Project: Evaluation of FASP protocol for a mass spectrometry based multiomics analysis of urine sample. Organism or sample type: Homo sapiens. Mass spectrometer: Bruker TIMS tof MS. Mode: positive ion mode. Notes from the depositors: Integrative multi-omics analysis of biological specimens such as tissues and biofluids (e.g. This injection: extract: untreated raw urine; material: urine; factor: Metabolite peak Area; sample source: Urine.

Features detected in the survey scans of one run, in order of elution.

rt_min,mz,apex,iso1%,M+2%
12.96,336.246,2.8e3,24,-
12.96,338.262,2.6e3,-,-
13.11,485.341,2.3e3,-,-
13.13,435.193,5.2e3,-,-
13.15,398.059,2.2e3,-,-
13.20,376.077,4.6e3,-,-
13.22,336.246,2.7e3,-,-
13.22,355.099,3.1e3,-,-
13.27,453.161,3.9e3,29,11
13.27,296.121,2.7e3,-,-
13.27,295.186,2.2e3,-,-
13.28,437.187,5.6e3,28,-
13.30,441.315,2.7e3,-,-
13.33,310.231,2.8e3,28,-
13.33,239.158,2.1e3,-,-
13.41,288.249,1.8e3,29,-
13.56,502.286,4.0e3,31,-
13.58,221.148,1.7e3,26,-
13.59,269.075,2.8e3,-,-
13.59,271.150,1.7e3,-,-
13.61,219.171,2.1e3,-,-
13.65,318.236,5.3e3,18,-
13.87,57.069,1.8e3,-,-
13.90,357.296,1.8e3,-,-
14.03,316.220,3.2e3,-,-
14.11,414.294,2.5e3,37,-
14.12,320.251,8.8e3,22,-
14.30,316.220,2.6e3,-,-
14.36,328.220,2.4e3,30,-
14.37,280.259,2.5e3,-,-
14.37,398.059,2.5e3,-,-
14.40,376.077,4.4e3,-,-
14.44,197.093,1.8e3,-,-
14.45,296.122,2.2e3,-,-
14.46,200.198,6.1e3,24,-
14.54,480.301,1.8e3,-,-
14.56,790.548,1.9e3,-,-
14.64,397.289,2.1e3,-,-
14.64,496.333,2.0e3,36,-
14.76,299.157,3.6e3,-,-
14.77,445.050,2.5e3,-,-
14.78,467.032,4.2e3,-,-
14.79,289.150,5.6e3,12,-
14.80,405.058,2.2e3,-,-
15.03,331.220,3.2e3,-,-
15.12,204.135,4.3e3,-,-
15.16,357.296,2.0e3,-,-
15.18,413.131,4.3e3,-,-
15.19,235.166,2.8e3,-,-
15.25,280.220,2.7e3,-,-
15.29,221.114,6.4e3,-,-
15.29,258.239,2.3e3,-,-
15.31,315.131,5.4e3,23,-
15.31,61.039,2.5e3,-,-
15.31,277.176,1.9e3,-,-
15.44,729.580,2.4e3,-,-
15.50,405.255,2.2e3,26,-
15.52,361.230,4.3e3,23,7
15.52,161.094,2.1e3,-,-
15.53,277.176,3.3e3,-,-
15.54,815.684,3.7e3,-,-
15.57,385.828,2.2e3,-,-
15.61,281.168,4.5e3,-,-
15.62,385.327,3.8e3,-,-
15.66,184.071,3.9e3,-,-
15.67,732.599,3.0e3,-,-
15.69,398.334,5.2e3,-,-
15.75,772.574,2.1e3,-,-
15.75,411.088,2.3e3,39,-
15.77,320.251,9.1e3,24,4
15.77,759.625,2.2e3,-,-
15.78,816.689,1.8e3,-,-
15.82,335.121,2.2e3,-,-
15.83,398.836,3.1e3,-,-
15.84,384.319,1.8e3,-,-
15.92,57.069,2.6e3,-,-
15.98,149.021,1.8e3,-,-
16.08,731.595,6.1e3,-,-
16.10,399.341,1.8e3,-,-
16.13,787.657,7.6e3,-,-
16.22,799.657,2.7e3,-,-
16.30,811.656,5.8e3,-,-
16.30,757.611,4.5e3,-,-
16.37,785.641,5.2e3,-,-
16.42,507.322,2.7e3,45,-
16.47,705.578,2.4e3,-,-
16.49,788.660,4.0e3,36,11
16.49,812.660,3.2e3,-,-
16.53,814.676,7.1e3,-,-
16.53,786.644,2.4e3,-,-
16.58,801.672,2.4e3,-,-
16.78,467.032,2.8e3,-,-
16.82,425.209,4.0e3,27,-
16.92,811.592,9.5e3,-,-
16.93,813.606,2.5e3,-,-
16.98,359.120,3.7e3,-,-
16.98,744.579,3.1e3,-,-
16.99,788.602,6.5e3,-,-
17.00,309.199,2.0e3,23,-
17.09,517.364,2.8e3,30,-
